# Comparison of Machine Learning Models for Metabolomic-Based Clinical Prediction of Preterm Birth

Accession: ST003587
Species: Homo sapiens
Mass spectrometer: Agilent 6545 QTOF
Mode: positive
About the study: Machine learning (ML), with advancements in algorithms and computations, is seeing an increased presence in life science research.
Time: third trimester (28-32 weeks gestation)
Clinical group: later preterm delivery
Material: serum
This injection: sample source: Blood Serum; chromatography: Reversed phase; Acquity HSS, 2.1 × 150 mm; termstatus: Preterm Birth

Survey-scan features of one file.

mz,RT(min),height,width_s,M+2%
145.122,7.44,6.8e2,5,-
191.996,7.44,6.3e2,6,-
574.172,7.44,5.4e2,5,-
259.136,7.44,5.0e2,3,-
349.204,7.45,3.1e3,4,-
107.966,7.45,2.7e3,5,-
388.087,7.45,2.2e3,5,-
109.101,7.45,1.5e3,7,-
325.092,7.45,1.3e3,5,-
482.739,7.45,9.9e2,4,-
456.282,7.45,9.7e2,4,-
488.225,7.45,8.6e2,3,-
606.238,7.45,8.3e2,4,-
511.232,7.45,7.1e2,4,-
367.125,7.45,6.3e2,3,-
231.143,7.45,6.1e2,5,-
260.931,7.45,5.8e2,4,-
456.074,7.45,5.6e2,5,-
245.620,7.45,5.5e2,3,-
361.126,7.45,5.2e2,6,-
401.218,7.45,5.0e2,4,-
188.000,7.45,2.5e3,7,-
183.069,7.45,1.4e3,5,-
247.619,7.45,1.2e3,4,-
257.106,7.45,1.1e3,6,-
220.162,7.45,1.1e3,4,-
369.188,7.45,9.7e2,8,-
364.116,7.45,7.6e2,6,-
623.229,7.45,7.2e2,4,-
376.183,7.45,5.8e2,4,-
473.064,7.45,5.5e2,5,-
353.192,7.45,5.4e2,7,-
179.070,7.45,5.3e2,6,-
57.069,7.46,1.8e3,8,-
276.156,7.46,1.5e3,4,-
350.217,7.46,7.0e2,3,-
170.083,7.46,2.2e3,8,-
313.096,7.46,8.8e2,8,-
129.057,7.46,7.1e2,8,-
150.072,7.47,3.4e3,9,-
112.990,7.47,8.2e2,8,-
175.080,7.48,8.8e2,9,-
409.181,7.48,7.0e2,5,-
521.325,7.48,5.5e2,4,-
245.114,7.48,2.0e3,4,-
349.156,7.48,1.4e3,6,-
369.223,7.48,9.2e2,3,-
355.171,7.48,5.9e2,5,-
185.153,7.48,5.7e2,5,-
315.177,7.48,5.4e2,6,-
289.140,7.49,9.2e2,4,-
280.187,7.49,7.6e2,3,-
392.728,7.49,6.9e2,3,-
292.189,7.49,5.8e2,3,-
318.075,7.49,1.5e3,8,-
313.197,7.49,1.5e3,6,-
290.268,7.49,1.5e3,4,-
281.135,7.49,1.4e3,5,-
359.202,7.50,6.7e2,7,-
385.182,7.50,6.5e2,6,-
310.200,7.50,6.4e2,4,-
151.566,7.50,5.3e2,9,-
304.149,7.50,5.2e2,7,-
150.090,7.50,4.8e2,5,-
259.129,7.51,1.2e3,4,-
293.135,7.51,3.5e3,4,-
235.130,7.51,1.1e3,8,-
293.171,7.52,1.6e3,9,-
311.145,7.53,1.1e3,6,-
261.145,7.53,7.3e2,10,-
295.187,7.53,1.9e3,4,-
211.131,7.53,1.6e3,4,-
217.120,7.53,1.2e3,3,-
403.228,7.53,5.9e2,7,-
163.112,7.54,8.6e2,3,-
243.158,7.54,7.1e2,3,-
440.265,7.55,1.7e3,10,-
233.105,7.55,1.4e3,4,-
506.304,7.55,1.4e3,9,-
473.301,7.55,5.2e2,10,-
550.832,7.55,5.1e2,9,-
288.253,7.55,6.8e2,4,-
462.278,7.56,1.9e3,11,-
418.754,7.56,8.5e2,9,-
212.088,7.56,7.9e2,4,-
572.344,7.56,7.6e2,8,-
594.357,7.56,5.1e2,10,-
367.210,7.56,1.7e3,4,-
528.318,7.56,1.2e3,9,-
295.150,7.56,1.2e3,8,-
206.151,7.56,6.6e2,4,-
769.489,7.56,5.7e2,11,-
440.767,7.57,8.7e2,10,-
374.226,7.57,8.3e2,9,-
272.258,7.57,6.8e2,4,-
402.247,7.57,4.7e2,3,-
484.291,7.57,1.7e3,8,-
393.187,7.57,1.6e3,4,-
396.239,7.57,1.4e3,10,-
725.463,7.57,7.4e2,11,-
232.601,7.57,5.9e2,3,-
244.262,7.58,8.7e2,4,-
637.411,7.58,7.6e2,8,-
528.819,7.58,6.2e2,11,-
451.227,7.58,4.8e2,4,-
418.252,7.59,1.7e3,9,-
259.093,7.59,1.2e3,4,-
309.142,7.59,7.2e2,5,-
396.741,7.59,6.0e2,11,-
550.330,7.60,1.0e3,10,-
361.197,7.60,6.3e2,17,-
219.135,7.60,5.3e2,15,-
89.507,7.60,2.3e3,81,-
302.214,7.61,1.5e3,4,-
681.437,7.61,8.2e2,11,-
239.124,7.61,1.8e3,5,-
405.249,7.61,5.0e2,3,-
239.161,7.61,4.7e2,4,-
148.561,7.62,7.4e2,3,-
199.132,7.62,5.5e2,6,-
301.140,7.62,7.6e2,4,-
423.195,7.62,7.1e2,7,-
335.182,7.65,1.0e3,6,-
409.215,7.65,7.4e2,9,-
172.170,7.66,6.2e2,5,-
367.171,7.66,5.1e2,7,-
133.557,7.66,4.9e2,3,-
288.289,7.67,1.0e3,3,-
304.283,7.67,6.1e2,4,-
249.109,7.68,7.1e2,4,-
98.096,7.69,1.7e3,4,-
277.140,7.69,3.4e3,4,-
315.215,7.69,1.0e3,7,-
447.255,7.69,5.0e2,17,-
285.169,7.70,3.2e3,4,-
267.157,7.70,1.7e3,4,-
182.575,7.70,1.4e3,4,-
206.117,7.71,2.2e3,4,-
289.141,7.71,1.1e3,4,-
343.294,7.71,1.2e3,3,-
519.291,7.71,7.0e2,4,-
309.163,7.71,6.1e2,5,-
203.103,7.72,1.4e3,4,-
181.122,7.72,7.6e2,5,-
285.257,7.72,2.3e3,3,-
122.964,7.72,5.5e2,66,-
268.188,7.73,2.3e3,9,-
253.140,7.73,1.8e3,5,-
288.645,7.73,5.3e2,3,-
231.062,7.73,1.3e3,4,-
259.093,7.75,3.2e3,4,-
297.130,7.75,9.3e2,4,-
471.218,7.75,5.6e2,4,-
289.200,7.76,1.3e3,3,-
375.212,7.76,6.4e2,3,-
304.283,7.76,3.2e3,3,-
271.189,7.76,1.3e3,4,-
184.591,7.76,6.9e2,3,-
180.102,7.76,5.7e2,5,-
441.207,7.77,5.0e2,4,-
84.960,7.78,1.6e3,133,-
264.163,7.78,4.7e2,10,-
302.268,7.79,3.6e3,4,-
333.165,7.79,6.3e2,9,-
316.187,7.80,5.7e2,4,-
363.213,7.80,4.9e2,9,-
263.161,7.80,2.2e3,7,-
132.003,7.80,1.8e3,87,-
288.289,7.81,4.9e2,4,-
263.124,7.82,5.5e2,10,-
172.169,7.82,1.3e3,4,-
281.172,7.82,1.3e3,13,-
235.130,7.83,1.1e3,4,-
313.161,7.83,8.2e2,4,-
242.283,7.83,5.5e2,4,-
208.065,7.83,4.9e2,4,-
405.186,7.85,1.9e3,4,-
139.581,7.85,5.1e2,3,-
209.114,7.85,9.6e2,9,-
180.136,7.86,2.3e3,4,-
119.067,7.86,5.5e2,4,-
253.177,7.86,2.2e3,4,-
483.254,7.86,1.9e3,4,-
250.114,7.86,5.5e2,5,-
623.388,7.87,6.0e2,12,-
251.124,7.87,2.4e3,4,-
68.993,7.87,1.5e3,67,-
247.166,7.87,8.4e2,4,-
601.364,7.87,6.8e2,10,-
200.164,7.87,5.5e2,3,-
411.197,7.88,7.3e2,4,-
393.187,7.88,5.4e2,5,-
178.159,7.88,4.9e2,4,-
535.335,7.88,1.4e3,11,-
579.852,7.88,4.9e2,10,-
381.187,7.89,2.9e3,4,-
557.338,7.89,9.5e2,11,-
293.135,7.89,9.3e2,6,-
223.063,7.90,1.0e3,4,-
403.264,7.90,2.4e3,12,-
